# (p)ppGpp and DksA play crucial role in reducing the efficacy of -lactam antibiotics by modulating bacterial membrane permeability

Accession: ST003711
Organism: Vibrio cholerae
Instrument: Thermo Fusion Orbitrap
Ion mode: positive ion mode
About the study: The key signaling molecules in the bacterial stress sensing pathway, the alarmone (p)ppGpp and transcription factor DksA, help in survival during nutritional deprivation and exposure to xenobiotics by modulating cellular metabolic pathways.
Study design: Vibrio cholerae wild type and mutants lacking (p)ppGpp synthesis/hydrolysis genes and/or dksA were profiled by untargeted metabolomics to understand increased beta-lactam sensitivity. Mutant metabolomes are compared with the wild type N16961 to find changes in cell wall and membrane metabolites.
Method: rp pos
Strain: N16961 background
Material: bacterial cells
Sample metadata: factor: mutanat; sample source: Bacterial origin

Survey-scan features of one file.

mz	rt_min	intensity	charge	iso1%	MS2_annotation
337.2349	10.12	1.8e5	1	17
284.3312	10.12	1.3e5	1	17	C19H42N+
101.0033	10.12	7.7e4	-	-
332.2795	10.12	7.0e4	-	-
288.2533	10.12	5.5e4	-	-
163.1118	10.12	4.8e4	-	-
200.2009	10.15	4.4e5	-	-
537.3948	10.15	1.1e5	-	-
741.5232	10.15	9.6e4	1	25
634.4442	10.15	8.6e4	-	-
281.1722	10.15	5.8e4	-	-
522.6484	10.15	3.9e4	-	-
242.2842	10.18	5.1e5	-	-	C16H36N+
304.2999	10.21	3.8e5	1	22
298.3105	10.21	3.7e5	1	21	C19H40NO+
162.0761	10.21	3.3e5	-	-	C6H12NO4+
267.1720	10.21	1.7e5	-	-
74.0966	10.21	1.2e5	-	-
300.2898	10.21	7.1e4	-	-
215.1254	10.21	5.5e4	-	-
134.0812	10.21	5.1e4	-	-
551.4939	10.21	4.8e4	-	-
388.3422	10.21	4.4e4	-	-
673.4804	10.21	4.2e4	1	49
320.2924	10.21	3.9e4	-	-
301.1411	10.24	2.1e6	1	17
279.1592	10.24	1.7e6	1	18
149.0234	10.24	2.4e5	-	-
311.1264	10.24	2.1e5	-	-
205.0859	10.24	1.6e5	-	-	C12H13O3+
360.3625	10.24	6.6e4	-	-
324.2170	10.24	5.5e4	-	-
372.2746	10.24	4.9e4	-	-
163.0390	10.24	4.8e4	-	-
337.1357	10.24	4.3e4	-	-
207.1744	10.24	4.1e4	-	-
371.3269	10.30	5.0e5	1	23	Myristamidopropyl betaine, C21H43N2O3 [M]+
272.2221	10.30	1.5e5	-	-
722.5048	10.30	1.4e5	-	-
271.2268	10.30	6.6e4	-	-
